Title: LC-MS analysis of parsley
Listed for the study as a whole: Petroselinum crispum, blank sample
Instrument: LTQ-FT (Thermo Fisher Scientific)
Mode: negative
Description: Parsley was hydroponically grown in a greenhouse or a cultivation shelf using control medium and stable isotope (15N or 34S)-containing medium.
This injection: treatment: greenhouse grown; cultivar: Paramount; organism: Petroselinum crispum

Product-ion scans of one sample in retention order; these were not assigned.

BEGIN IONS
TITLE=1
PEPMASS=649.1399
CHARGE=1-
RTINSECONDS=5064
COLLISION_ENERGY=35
196.8516 20
198.0648 22
306.9497 49
316.1799 27
374.7080 20
421.7755 25
442.7649 23
443.0633 54
523.0336 21
523.1097 21
581.0834 20
605.0258 22
605.1490 100
613.4586 22
END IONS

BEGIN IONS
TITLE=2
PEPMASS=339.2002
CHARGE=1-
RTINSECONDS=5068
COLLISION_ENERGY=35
82.8793 5
121.9324 4
183.0124 49
184.0957 4
226.0675 7
239.0751 9
275.2375 8
283.3413 4
297.2434 50
303.3335 5
321.2257 32
323.2054 10
334.8501 8
339.1998 100
END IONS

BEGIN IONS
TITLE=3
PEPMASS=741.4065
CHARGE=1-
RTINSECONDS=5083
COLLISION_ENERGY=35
227.1139 40
276.2632 34
276.3292 33
284.1054 28
334.8638 75
425.0247 42
472.7456 36
505.2550 100
526.2769 30
615.6527 30
687.0425 28
702.5029 29
703.4119 31
733.9567 44
END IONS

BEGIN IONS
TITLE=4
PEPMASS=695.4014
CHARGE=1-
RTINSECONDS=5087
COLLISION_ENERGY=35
276.2567 58
277.8470 25
284.0469 25
334.8555 37
334.8784 26
336.9481 25
371.8304 30
381.0407 65
442.0089 100
499.8316 23
525.7990 27
526.0777 24
528.9234 27
691.0190 29
END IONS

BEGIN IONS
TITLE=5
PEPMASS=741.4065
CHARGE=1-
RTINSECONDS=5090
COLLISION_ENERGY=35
225.7552 23
243.1516 23
251.2291 23
264.7870 26
285.0681 23
290.8438 27
312.3661 25
315.7153 46
334.8488 44
502.2716 55
505.2570 100
538.9075 28
681.6914 28
730.6432 28
END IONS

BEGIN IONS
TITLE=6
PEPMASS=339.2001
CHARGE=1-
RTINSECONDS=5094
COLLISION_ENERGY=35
87.9564 7
183.0122 100
183.0791 7
187.8783 6
189.0920 14
211.2392 7
211.2704 6
226.0670 20
298.0833 7
321.2254 36
322.2302 14
334.7594 6
334.8565 12
339.1995 98
END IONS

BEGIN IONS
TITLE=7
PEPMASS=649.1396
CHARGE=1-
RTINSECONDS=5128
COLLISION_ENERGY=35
171.0428 29
182.0686 24
183.1230 25
327.2387 27
352.8974 44
354.8395 25
368.0443 23
381.0615 66
429.4734 23
442.1536 30
480.5091 26
581.2675 24
581.3622 31
605.1500 100
END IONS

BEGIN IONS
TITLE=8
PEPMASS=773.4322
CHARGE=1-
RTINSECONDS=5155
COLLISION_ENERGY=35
260.1891 23
315.7242 33
381.0445 58
381.8103 21
425.0149 31
430.7181 32
449.1895 32
502.2816 40
522.4053 23
542.6812 21
569.4304 21
614.0935 22
690.6359 100
765.8528 22
END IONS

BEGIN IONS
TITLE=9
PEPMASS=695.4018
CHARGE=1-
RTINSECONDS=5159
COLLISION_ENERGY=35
221.9562 23
303.9509 26
334.8765 80
401.8807 24
435.8465 32
441.8947 26
460.4495 59
476.2050 23
526.3766 25
630.9658 83
662.0128 23
673.0301 39
677.3931 100
690.6724 61
END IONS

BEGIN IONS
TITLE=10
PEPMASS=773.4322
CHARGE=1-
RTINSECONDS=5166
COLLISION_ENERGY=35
218.9332 36
315.7437 50
334.8604 53
357.8200 34
357.9297 44
381.0472 44
381.0634 42
390.2103 45
526.2451 100
574.6445 34
581.5900 75
594.4288 34
662.6000 33
676.9723 35
END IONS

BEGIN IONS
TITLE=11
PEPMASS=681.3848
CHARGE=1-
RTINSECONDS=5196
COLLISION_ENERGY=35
205.1728 5
218.9986 4
249.1864 48
253.0929 7
276.2693 5
334.8619 8
381.0387 7
381.0663 9
431.1927 31
441.8505 4
449.2031 100
450.2063 15
460.4359 9
649.9832 5
END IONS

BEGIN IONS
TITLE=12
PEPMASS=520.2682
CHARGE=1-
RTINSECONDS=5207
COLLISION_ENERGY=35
433.2361 100
END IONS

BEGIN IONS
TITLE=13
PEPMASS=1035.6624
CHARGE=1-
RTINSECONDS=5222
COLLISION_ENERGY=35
334.8682 100
428.7307 41
428.9077 51
581.8661 39
649.8468 39
736.6763 71
737.1462 47
850.0300 99
897.0874 32
897.2914 34
904.7767 35
904.9327 42
988.5386 39
988.8273 40
END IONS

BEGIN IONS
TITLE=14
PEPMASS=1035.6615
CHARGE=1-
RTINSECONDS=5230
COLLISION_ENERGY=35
334.8784 79
381.0669 55
388.0279 32
393.6837 24
425.0356 40
505.7907 21
520.6970 25
614.2056 29
648.9557 25
674.4749 35
736.3883 30
736.7141 100
842.8683 32
998.7632 23
END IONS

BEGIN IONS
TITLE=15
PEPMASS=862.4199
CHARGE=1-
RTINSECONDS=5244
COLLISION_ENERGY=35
306.9740 2
334.8729 3
381.0610 4
502.3119 3
528.1128 3
552.2059 3
697.9369 3
736.7130 5
753.3737 3
802.4042 100
803.4051 7
844.4144 3
850.0605 5
END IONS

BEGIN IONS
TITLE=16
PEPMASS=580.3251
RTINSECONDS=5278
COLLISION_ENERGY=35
330.8115 2
347.2610 5
365.2693 5
392.8102 2
502.3143 3
562.3162 100
END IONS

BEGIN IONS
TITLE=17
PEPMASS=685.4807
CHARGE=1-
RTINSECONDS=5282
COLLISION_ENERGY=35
255.2332 24
279.2063 2
279.2332 100
280.2366 18
280.2571 3
415.4529 3
502.2964 4
526.2957 2
581.6404 4
609.6050 2
END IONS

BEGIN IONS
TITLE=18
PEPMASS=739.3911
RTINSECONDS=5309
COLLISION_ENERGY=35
213.8147 10
255.7225 8
279.2331 100
281.2758 10
281.8385 10
315.7405 11
373.1324 9
464.1372 10
502.3087 22
509.4822 10
540.4174 11
541.7363 9
573.1581 12
697.3063 9
END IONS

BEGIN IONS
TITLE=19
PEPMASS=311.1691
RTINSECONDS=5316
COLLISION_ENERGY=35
86.9277 12
100.9119 11
101.1107 13
183.0121 73
184.0201 84
184.0269 12
226.9210 12
247.2064 25
265.9215 18
267.1754 14
267.2329 21
288.1363 12
293.2120 65
311.1684 100
END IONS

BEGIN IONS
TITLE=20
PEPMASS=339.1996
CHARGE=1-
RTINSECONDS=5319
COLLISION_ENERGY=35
147.0169 8
156.0061 9
156.0163 9
167.8968 13
183.0125 50
204.2135 10
212.0513 22
295.1701 96
311.1673 25
315.7299 17
321.2254 46
322.6793 9
331.2413 11
339.1999 100
END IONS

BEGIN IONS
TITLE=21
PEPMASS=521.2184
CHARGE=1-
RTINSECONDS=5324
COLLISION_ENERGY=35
164.0802 11
176.0482 10
176.9876 9
180.0166 8
191.0717 29
197.1189 9
235.0614 56
270.1293 14
270.2108 9
285.1505 21
433.2361 100
502.1128 9
502.3170 45
502.5335 10
END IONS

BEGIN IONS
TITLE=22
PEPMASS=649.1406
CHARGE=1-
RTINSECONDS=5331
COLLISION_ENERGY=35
206.0639 46
226.2113 61
280.0004 33
280.3211 32
283.0728 38
315.7328 80
410.2104 36
410.2632 35
434.3260 34
480.5686 31
500.5460 32
502.2991 89
566.5308 32
605.1567 100
END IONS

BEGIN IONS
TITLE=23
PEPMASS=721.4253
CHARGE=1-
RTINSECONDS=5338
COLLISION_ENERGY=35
189.1392 10
189.1508 13
222.9747 10
229.1557 11
255.2337 36
291.1961 25
344.8897 10
381.0591 12
386.7722 12
483.2670 18
484.2758 21
502.2900 20
534.4204 13
703.4079 100
END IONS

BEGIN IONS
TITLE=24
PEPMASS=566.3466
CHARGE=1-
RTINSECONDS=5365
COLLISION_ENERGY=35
506.3260 100
END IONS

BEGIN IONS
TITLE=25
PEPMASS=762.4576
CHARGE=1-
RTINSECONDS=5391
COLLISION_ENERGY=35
218.9835 9
306.9991 9
307.0299 10
327.8238 10
366.2862 10
409.2876 14
463.8811 10
502.2947 9
552.5790 10
572.6434 9
613.9783 14
690.6511 9
702.4372 100
736.7300 29
END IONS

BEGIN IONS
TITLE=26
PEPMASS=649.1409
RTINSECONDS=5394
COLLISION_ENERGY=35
173.0209 36
243.1872 28
335.8087 30
335.8675 26
356.2155 38
394.6778 50
422.3887 29
422.5052 26
441.9056 28
452.9102 24
453.1227 25
480.3278 28
502.3105 88
605.1538 100
END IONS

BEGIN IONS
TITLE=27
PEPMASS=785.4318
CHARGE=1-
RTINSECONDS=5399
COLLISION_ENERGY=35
227.2568 22
263.1081 24
263.1211 23
388.0878 27
454.1537 100
458.6995 22
466.7323 24
482.3837 23
500.2604 29
502.3005 44
583.2591 24
583.4289 24
690.4884 29
736.6937 54
END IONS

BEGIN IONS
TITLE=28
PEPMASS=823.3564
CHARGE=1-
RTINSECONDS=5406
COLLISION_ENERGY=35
231.0521 19
269.0200 17
269.0458 100
324.1956 17
339.0963 19
480.4426 18
502.3154 23
543.6616 19
563.1462 31
597.4067 22
690.6772 67
736.5859 21
736.7313 94
737.9804 18
END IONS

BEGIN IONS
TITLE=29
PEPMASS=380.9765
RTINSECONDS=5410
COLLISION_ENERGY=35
105.9472 27
109.1134 35
136.9968 30
143.1271 31
153.1126 61
154.0226 27
163.9127 56
179.1738 33
289.1885 57
307.7839 27
315.7322 100
333.1222 33
347.9258 41
361.4255 52
END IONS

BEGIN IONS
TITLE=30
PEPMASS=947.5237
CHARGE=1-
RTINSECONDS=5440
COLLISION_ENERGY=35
315.7373 54
334.8854 51
418.4738 42
429.9232 34
480.4891 64
590.7790 30
590.8748 34
613.9617 56
719.9510 49
721.0301 36
736.7158 100
866.6291 31
921.5447 37
944.4125 30
END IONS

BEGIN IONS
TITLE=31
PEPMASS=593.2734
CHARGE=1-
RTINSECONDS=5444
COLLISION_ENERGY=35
241.0121 100
310.7870 26
310.9207 23
340.1039 25
409.1961 26
425.0232 48
452.8855 25
453.0655 24
460.4321 64
475.0409 22
480.3513 25
496.0722 23
496.4365 22
551.5638 22
END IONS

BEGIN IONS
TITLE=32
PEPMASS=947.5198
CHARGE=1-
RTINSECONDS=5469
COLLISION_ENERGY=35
276.2585 58
285.7937 34
425.0121 66
439.4808 32
502.2871 72
599.7496 30
599.8814 41
599.9756 34
600.2573 40
736.6843 100
789.2946 69
837.8374 39
848.9866 34
945.6514 43
END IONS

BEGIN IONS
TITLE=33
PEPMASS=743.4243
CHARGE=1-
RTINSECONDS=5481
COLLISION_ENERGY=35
315.7476 23
361.2464 26
460.4588 42
502.3288 35
505.2617 51
505.4061 19
506.2644 88
507.9351 26
513.8981 21
558.6703 20
606.1823 19
637.0217 20
685.8443 31
736.7161 100
END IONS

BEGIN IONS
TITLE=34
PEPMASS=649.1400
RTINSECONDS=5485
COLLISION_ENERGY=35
253.7124 25
263.1080 38
312.0338 27
315.7263 58
394.6559 44
416.9235 34
519.1092 26
519.2138 31
533.1716 25
533.2797 37
567.3345 40
567.5085 23
605.1497 100
633.0065 27
END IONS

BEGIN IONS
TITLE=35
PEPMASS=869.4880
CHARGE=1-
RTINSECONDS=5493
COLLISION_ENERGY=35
277.2165 21
379.1246 46
397.1358 43
423.7743 7
466.5335 7
500.2225 9
527.6963 8
552.5942 10
573.5349 7
591.2657 100
609.2759 38
657.3516 48
674.4904 9
675.3604 34
END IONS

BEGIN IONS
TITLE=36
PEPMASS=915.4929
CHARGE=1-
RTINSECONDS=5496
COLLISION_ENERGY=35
277.7875 65
303.0271 41
480.4131 45
502.3129 95
505.2749 41
650.2032 61
736.7244 88
789.1390 38
789.3454 100
812.5491 77
812.7631 41
911.5104 59
911.7605 37
911.8474 43
END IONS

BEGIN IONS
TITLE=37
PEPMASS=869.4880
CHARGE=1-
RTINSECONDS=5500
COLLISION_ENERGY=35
334.8984 35
441.5173 20
486.7138 18
486.8148 18
502.3312 41
591.2654 57
592.2709 100
609.2704 23
610.2822 34
658.2348 22
658.3552 53
675.4057 22
676.1130 20
676.3597 38
END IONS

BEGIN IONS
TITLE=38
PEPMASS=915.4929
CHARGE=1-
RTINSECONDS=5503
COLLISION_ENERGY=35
257.9418 20
315.7553 35
348.9840 21
374.6828 21
463.2037 22
478.7293 22
481.1988 26
481.2737 21
502.3307 47
526.2214 40
584.6854 25
710.0688 21
736.7473 100
794.8233 23
END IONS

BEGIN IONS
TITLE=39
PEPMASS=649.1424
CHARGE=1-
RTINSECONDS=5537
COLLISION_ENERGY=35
224.8198 27
224.8333 24
251.1625 41
251.1831 28
263.1225 52
315.7503 60
321.0690 28
325.8794 48
394.6863 53
425.0434 53
490.8401 32
491.8868 24
521.2427 28
605.1533 100
END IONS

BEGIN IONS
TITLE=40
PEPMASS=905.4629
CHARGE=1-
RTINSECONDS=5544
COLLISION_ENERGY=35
242.2182 23
358.1331 31
381.0869 24
425.0317 41
434.9851 24
473.8843 29
473.9467 22
552.4924 22
704.8094 29
707.4533 27
765.6241 22
779.6488 29
779.9919 21
869.4940 100
END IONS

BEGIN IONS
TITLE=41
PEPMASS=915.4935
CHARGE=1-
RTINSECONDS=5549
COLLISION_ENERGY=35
307.6804 39
334.7031 55
390.4709 38
394.8490 40
459.3000 47
502.3119 100
581.2816 38
849.5374 39
850.0629 85
905.2350 30
906.2878 29
906.5155 28
END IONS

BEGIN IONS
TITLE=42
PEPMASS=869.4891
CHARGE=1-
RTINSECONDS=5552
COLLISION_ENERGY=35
277.2174 21
305.0876 10
326.9789 8
379.1251 37
397.1357 34
502.2907 10
591.2662 100
609.2786 35
649.5764 6
657.3494 57
675.3609 41
675.4524 8
719.3336 6
789.3032 13
END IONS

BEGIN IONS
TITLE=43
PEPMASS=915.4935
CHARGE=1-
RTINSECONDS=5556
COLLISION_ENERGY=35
242.9471 98
392.2611 59
397.4370 67
425.0267 100
440.7040 73
532.4908 59
542.3022 66
670.7097 64
690.6545 60
762.2348 66
799.1672 61
799.5660 59
799.6987 67
849.2455 59
END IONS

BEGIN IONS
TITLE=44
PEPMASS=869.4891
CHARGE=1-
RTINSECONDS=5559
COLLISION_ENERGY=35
259.9616 44
315.7347 37
352.9377 59
371.0729 36
384.1073 37
424.4903 35
442.0266 44
442.0888 41
470.8526 35
478.7943 35
502.2904 57
592.2731 100
658.3558 100
841.6985 36
END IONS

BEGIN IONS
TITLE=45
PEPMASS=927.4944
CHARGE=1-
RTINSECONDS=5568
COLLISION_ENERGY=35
275.7032 28
275.7504 28
308.0867 27
330.2250 53
409.1995 28
438.5222 30
494.7575 61
508.3324 39
526.1711 37
552.3152 26
581.7267 32
729.0310 50
892.6489 43
920.9044 100
END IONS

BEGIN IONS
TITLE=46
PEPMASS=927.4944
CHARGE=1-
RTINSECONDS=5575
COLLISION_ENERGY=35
315.7415 38
315.7520 34
385.8505 43
415.3240 35
502.3281 100
581.6564 58
616.8055 30
690.3107 41
694.5435 34
694.6591 35
767.1256 31
895.6581 52
896.1013 43
906.0836 63
END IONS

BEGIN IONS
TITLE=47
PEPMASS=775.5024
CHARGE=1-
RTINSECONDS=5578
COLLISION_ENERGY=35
217.2665 34
263.2730 47
330.3655 37
487.2766 72
502.3510 64
504.4407 35
505.2800 100
542.0948 39
554.8129 37
590.2502 40
603.0452 55
675.3513 58
712.9096 34
714.4979 67
END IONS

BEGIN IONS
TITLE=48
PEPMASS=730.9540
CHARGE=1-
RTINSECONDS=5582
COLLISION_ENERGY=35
298.6736 47
315.7421 100
336.2683 54
348.8286 45
388.8304 46
390.6521 52
391.8376 61
440.0619 47
440.3127 46
442.0464 53
489.5074 45
495.4923 52
552.5134 58
648.9166 53
END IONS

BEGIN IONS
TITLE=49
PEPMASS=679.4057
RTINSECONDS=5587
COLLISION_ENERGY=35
211.1344 100
217.0381 24
249.1859 90
334.8193 22
405.0907 19
405.2396 19
405.2782 17
447.2258 83
526.2463 33
594.4510 21
611.3113 18
649.9050 17
655.8986 17
655.9849 21
END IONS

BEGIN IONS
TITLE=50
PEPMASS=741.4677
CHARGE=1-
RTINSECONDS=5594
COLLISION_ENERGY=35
240.2347 6
277.2182 12
349.1063 5
417.4615 5
424.9893 5
425.0364 7
456.7849 5
480.4421 6
496.7481 6
502.3029 7
505.2575 100
667.9032 5
687.2925 5
690.4583 5
END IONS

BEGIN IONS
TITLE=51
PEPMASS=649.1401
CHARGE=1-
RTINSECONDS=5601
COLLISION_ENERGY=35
315.7360 28
315.7519 27
351.3351 22
371.7114 22
371.7736 32
406.1829 21
406.3696 21
447.3613 22
498.9224 31
499.1029 21
502.2021 32
502.2943 24
605.1522 100
605.2714 22
END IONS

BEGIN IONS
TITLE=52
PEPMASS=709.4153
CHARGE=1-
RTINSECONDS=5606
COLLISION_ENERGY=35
277.2178 100
389.1476 12
389.3588 13
419.3926 13
425.0381 22
429.6665 18
434.8765 14
434.9351 13
449.2094 28
480.1961 12
497.8989 15
528.0500 12
581.6379 48
649.7471 13
END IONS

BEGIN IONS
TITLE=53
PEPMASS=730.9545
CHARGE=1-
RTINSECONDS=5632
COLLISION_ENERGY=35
221.0256 47
240.2417 34
242.7307 39
315.7483 37
402.1462 31
402.2956 32
453.0187 34
453.1400 31
502.3259 100
544.0544 38
554.0294 32
613.6789 34
620.6860 33
627.9041 33
END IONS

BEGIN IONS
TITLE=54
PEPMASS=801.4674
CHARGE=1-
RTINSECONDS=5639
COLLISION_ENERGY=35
263.0833 56
271.1573 60
315.7532 78
326.9452 52
337.0968 67
526.2153 100
526.8904 66
526.9241 58
549.7706 57
552.5297 53
566.2098 60
581.0925 51
655.8525 50
694.5821 55
END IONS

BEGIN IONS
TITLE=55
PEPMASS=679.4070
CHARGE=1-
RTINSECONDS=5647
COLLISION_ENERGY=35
211.1340 81
249.1860 100
253.0938 10
276.2809 11
341.0239 10
425.0425 18
429.2116 38
447.2238 67
460.4695 11
468.1878 7
480.5487 7
485.0865 9
485.2784 9
581.7133 7
END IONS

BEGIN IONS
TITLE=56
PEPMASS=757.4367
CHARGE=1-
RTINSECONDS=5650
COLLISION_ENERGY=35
242.8288 64
252.7449 73
276.2790 72
352.2715 64
402.4434 65
502.3161 100
514.3495 73
613.1660 72
613.6769 70
649.8589 59
663.5579 64
663.7567 59
681.4049 62
690.3561 58
END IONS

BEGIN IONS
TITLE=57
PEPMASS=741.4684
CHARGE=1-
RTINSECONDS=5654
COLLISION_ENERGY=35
217.0100 4
219.9681 4
222.8817 4
277.2184 16
354.2719 5
380.3221 4
492.4189 7
505.2570 100
544.5254 5
581.9036 5
588.8167 4
589.0994 5
643.4038 4
650.3293 4
END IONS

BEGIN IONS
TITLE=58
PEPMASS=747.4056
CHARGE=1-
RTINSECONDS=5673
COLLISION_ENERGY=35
209.0763 46
227.8973 30
244.1655 30
247.2305 28
255.2337 100
257.2411 29
339.8425 26
434.2355 26
464.9962 39
468.0742 29
505.7431 33
581.0036 42
631.5362 31
645.9164 42
END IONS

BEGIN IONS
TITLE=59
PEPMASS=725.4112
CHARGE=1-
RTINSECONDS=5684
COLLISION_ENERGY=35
338.2451 43
362.3846 43
378.4431 47
380.9272 50
457.3916 47
457.5350 44
551.8412 72
581.5516 69
632.2725 63
679.4058 100
690.5952 46
691.0988 48
691.3206 43
721.7207 47
END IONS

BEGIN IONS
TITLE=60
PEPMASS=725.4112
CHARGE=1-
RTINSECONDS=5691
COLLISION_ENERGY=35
306.9631 66
315.7344 62
380.9059 34
385.7947 27
385.8255 31
394.6643 69
451.7331 41
469.4900 58
473.4549 29
480.3633 32
487.2502 32
502.3018 100
505.5612 27
581.1405 36
END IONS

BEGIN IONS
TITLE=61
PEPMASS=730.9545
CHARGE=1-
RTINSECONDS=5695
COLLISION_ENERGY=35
205.7585 82
216.0415 77
267.2807 77
344.6792 78
377.4559 86
439.3871 91
446.1877 78
460.4443 84
529.2486 82
581.6982 84
634.5253 83
688.8661 79
690.5660 100
690.9910 96
END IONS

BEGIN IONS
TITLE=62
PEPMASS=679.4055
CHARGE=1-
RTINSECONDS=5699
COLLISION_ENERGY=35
221.0186 43
240.7870 46
344.0772 39
344.1126 38
381.0777 74
408.9378 39
412.1104 47
412.1660 51
415.2016 34
415.3229 100
525.9199 43
533.2904 44
541.6420 53
547.7302 47
END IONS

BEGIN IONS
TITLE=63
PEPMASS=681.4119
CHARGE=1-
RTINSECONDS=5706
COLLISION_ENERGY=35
315.7430 100
353.8578 31
394.4033 40
502.3095 73
510.0797 30
510.2354 30
581.2073 37
613.4340 36
617.0859 33
617.4346 41
650.9160 32
650.9913 37
663.8757 32
664.2818 30
END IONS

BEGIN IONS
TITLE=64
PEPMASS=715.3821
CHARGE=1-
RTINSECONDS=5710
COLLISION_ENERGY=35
200.9064 4
211.1341 5
249.1858 5
315.7347 6
413.2846 3
447.2217 8
458.1776 3
461.2897 4
502.3027 7
514.9139 4
622.2938 2
662.0729 3
677.7910 3
679.4079 100
END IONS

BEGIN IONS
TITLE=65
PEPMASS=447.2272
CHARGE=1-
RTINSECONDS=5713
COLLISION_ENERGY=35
211.1341 100
253.0929 11
279.2331 68
END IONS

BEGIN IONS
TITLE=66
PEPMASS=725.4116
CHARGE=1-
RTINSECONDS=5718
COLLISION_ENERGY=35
256.9973 11
276.2689 11
306.9621 13
307.6711 13
315.7282 18
334.8690 13
381.0529 24
409.2630 12
425.0232 10
459.9300 10
526.1868 12
590.2597 10
590.6364 9
681.4149 100
END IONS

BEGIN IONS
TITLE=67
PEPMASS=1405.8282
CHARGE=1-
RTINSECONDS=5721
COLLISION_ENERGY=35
380.9495 29
381.0638 100
502.3101 92
581.5980 81
789.3411 79
850.0497 61
1105.0911 58
1255.4020 26
1256.5481 33
1335.7369 42
END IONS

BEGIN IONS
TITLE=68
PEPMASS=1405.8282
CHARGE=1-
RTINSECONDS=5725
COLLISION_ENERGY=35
381.0672 51
386.7036 29
399.0619 27
409.2954 100
502.0317 26
502.3174 48
505.8117 29
525.3173 32
526.1060 27
690.9881 27
920.1119 27
920.8815 41
1004.6195 71
1254.6632 32
END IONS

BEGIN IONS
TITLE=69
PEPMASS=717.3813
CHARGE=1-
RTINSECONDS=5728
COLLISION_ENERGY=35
250.0609 22
271.1211 24
353.4173 23
502.3013 60
613.5748 18
679.2788 26
679.4065 83
680.4151 100
END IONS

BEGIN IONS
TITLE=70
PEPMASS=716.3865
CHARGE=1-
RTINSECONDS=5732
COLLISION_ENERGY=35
298.6768 13
381.0746 17
381.8824 9
425.1723 12
502.3190 11
526.3426 10
581.5493 10
650.4066 9
679.2495 8
679.4075 100
698.8939 8
699.0241 11
699.5585 34
699.8175 13
END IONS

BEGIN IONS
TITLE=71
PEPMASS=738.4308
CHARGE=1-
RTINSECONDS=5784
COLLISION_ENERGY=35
215.7502 9
246.9892 9
279.2328 100
306.9667 12
376.4440 9
425.0262 17
460.4500 11
484.0764 9
515.9662 11
591.7964 12
672.9066 10
691.4066 66
692.4166 18
725.0711 9
END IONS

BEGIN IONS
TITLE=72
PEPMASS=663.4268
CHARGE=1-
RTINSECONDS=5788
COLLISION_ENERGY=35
183.1861 76
189.9117 48
224.9841 40
266.9881 32
277.8646 47
286.9578 41
306.9648 56
424.4710 39
425.0266 100
460.4463 79
463.4242 57
463.7230 35
524.2131 40
613.8499 38
END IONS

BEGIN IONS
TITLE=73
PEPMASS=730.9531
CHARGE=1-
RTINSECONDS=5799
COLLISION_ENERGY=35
334.8902 30
344.3477 25
381.0629 61
450.2997 34
474.0710 25
552.6208 25
613.6111 26
614.2108 24
647.7704 25
650.0093 30
690.3588 34
690.6736 100
724.2319 33
724.8018 27
END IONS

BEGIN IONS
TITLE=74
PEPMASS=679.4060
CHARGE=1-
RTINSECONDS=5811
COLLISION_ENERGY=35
190.0086 4
212.1500 3
230.2225 5
249.1857 6
277.2177 100
334.8438 3
381.0588 8
401.1825 18
419.1911 14
480.4411 5
483.2720 3
502.3009 7
513.3098 14
542.6181 3
END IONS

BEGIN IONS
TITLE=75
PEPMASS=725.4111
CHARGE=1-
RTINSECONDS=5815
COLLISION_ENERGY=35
315.7358 100
338.6948 33
394.6668 59
411.8008 38
414.2192 32
414.2971 45
417.1470 36
502.7157 44
544.4536 29
614.4611 41
650.2792 30
679.0273 32
679.8698 28
697.2578 37
END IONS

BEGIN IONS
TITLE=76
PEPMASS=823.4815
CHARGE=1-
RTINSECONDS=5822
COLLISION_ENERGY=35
267.0487 48
268.8027 37
343.6824 38
358.7568 37
360.9560 36
381.0604 100
460.4483 44
480.0398 50
484.1831 37
544.0232 41
669.4777 62
669.8102 48
704.7550 38
723.0728 36
END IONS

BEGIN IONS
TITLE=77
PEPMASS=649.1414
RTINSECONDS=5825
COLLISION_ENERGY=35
189.0368 37
197.7794 29
228.0755 31
231.1759 35
402.0088 30
402.0752 33
491.4786 31
493.6911 52
502.3183 100
520.6396 29
549.7161 30
572.5844 31
588.2959 38
605.1541 96
END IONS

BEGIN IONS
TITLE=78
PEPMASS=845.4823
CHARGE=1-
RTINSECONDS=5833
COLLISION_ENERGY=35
399.8469 2
525.7036 2
526.1248 2
553.4119 12
699.4485 100
772.3892 3
789.3079 4
END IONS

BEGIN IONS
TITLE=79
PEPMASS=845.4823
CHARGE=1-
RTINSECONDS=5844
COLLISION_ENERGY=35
276.2710 22
315.7349 31
502.3036 26
508.5673 14
561.0825 21
643.2646 14
649.1582 13
699.4495 36
700.4501 100
728.5784 14
789.3339 23
791.5294 14
811.3759 13
817.0734 14
END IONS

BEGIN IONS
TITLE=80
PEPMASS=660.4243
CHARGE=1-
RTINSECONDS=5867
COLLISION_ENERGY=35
201.1497 53
237.1155 7
237.1595 5
269.8457 7
279.1465 5
279.2332 100
315.7281 13
380.9257 6
381.0011 5
476.2791 22
526.5428 6
532.4639 11
598.0616 7
598.3471 6
END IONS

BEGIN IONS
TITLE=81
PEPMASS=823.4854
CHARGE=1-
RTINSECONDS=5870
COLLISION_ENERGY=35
257.0047 41
394.6750 80
397.3525 47
434.1279 41
444.0439 42
480.1921 43
496.3792 50
542.5332 48
575.0206 44
588.8171 45
588.9456 42
725.4006 51
725.4993 38
789.3564 100
END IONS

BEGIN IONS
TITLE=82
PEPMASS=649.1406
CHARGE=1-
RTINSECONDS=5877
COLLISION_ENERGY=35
188.9216 31
193.0332 21
232.1621 26
257.2444 22
373.0116 33
373.0919 19
441.9594 24
460.8481 19
525.8358 20
564.5406 28
564.7169 29
605.1530 100
613.3337 19
613.6819 23
END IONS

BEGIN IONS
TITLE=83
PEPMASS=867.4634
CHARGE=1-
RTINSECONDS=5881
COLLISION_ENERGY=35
230.1835 10
230.2328 16
245.7935 15
269.2052 11
315.7441 23
322.3184 12
390.4498 12
450.8487 18
623.8266 11
674.3423 11
674.4960 12
721.4299 100
775.6429 12
804.7432 16
END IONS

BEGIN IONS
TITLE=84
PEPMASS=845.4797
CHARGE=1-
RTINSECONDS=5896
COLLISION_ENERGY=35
535.4019 2
553.4112 10
681.4348 5
699.4485 100
END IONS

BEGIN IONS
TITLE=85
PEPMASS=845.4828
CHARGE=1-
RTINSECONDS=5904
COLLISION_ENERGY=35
535.4031 2
553.4115 10
554.4158 4
681.4395 4
690.6923 2
699.4482 100
700.4524 53
END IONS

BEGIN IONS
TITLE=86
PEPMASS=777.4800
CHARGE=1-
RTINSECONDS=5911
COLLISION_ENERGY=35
230.1094 37
231.7670 41
236.7297 41
254.2292 44
261.1360 37
394.6779 40
425.0329 39
442.1325 37
502.3082 100
536.5703 37
581.7172 37
597.6730 49
774.2181 39
775.2322 41
END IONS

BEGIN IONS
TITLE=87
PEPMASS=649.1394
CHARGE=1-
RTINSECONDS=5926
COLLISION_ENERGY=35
213.0758 34
220.1127 25
220.1268 34
315.7410 67
369.8600 32
392.0958 42
392.2776 32
425.0288 62
442.0219 35
460.4457 40
581.5959 45
605.1505 100
624.2796 23
624.8497 38
END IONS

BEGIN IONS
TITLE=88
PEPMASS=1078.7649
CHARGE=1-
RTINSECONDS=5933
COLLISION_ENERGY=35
305.0642 29
397.1183 31
442.0714 42
443.2790 31
443.3674 33
451.6532 44
451.7323 37
452.1635 30
554.5942 33
639.7930 37
640.1426 41
750.4680 100
934.2271 26
1046.2765 26
END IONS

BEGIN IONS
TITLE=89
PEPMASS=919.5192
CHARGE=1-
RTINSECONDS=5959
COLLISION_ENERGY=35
431.2463 2
487.2736 4
505.2817 8
755.4768 4
773.4863 100
END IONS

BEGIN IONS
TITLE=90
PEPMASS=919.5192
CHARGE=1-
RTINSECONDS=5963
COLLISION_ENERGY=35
431.2454 2
487.2713 5
505.2813 10
506.2848 3
755.4760 3
773.4864 100
774.4895 46
END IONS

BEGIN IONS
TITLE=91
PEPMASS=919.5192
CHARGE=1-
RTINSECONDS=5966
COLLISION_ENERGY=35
283.0704 2
381.0724 3
505.2803 5
506.2820 5
507.2866 4
636.8007 3
756.4932 2
757.4814 6
773.4814 8
774.4890 42
775.4921 100
850.0686 3
END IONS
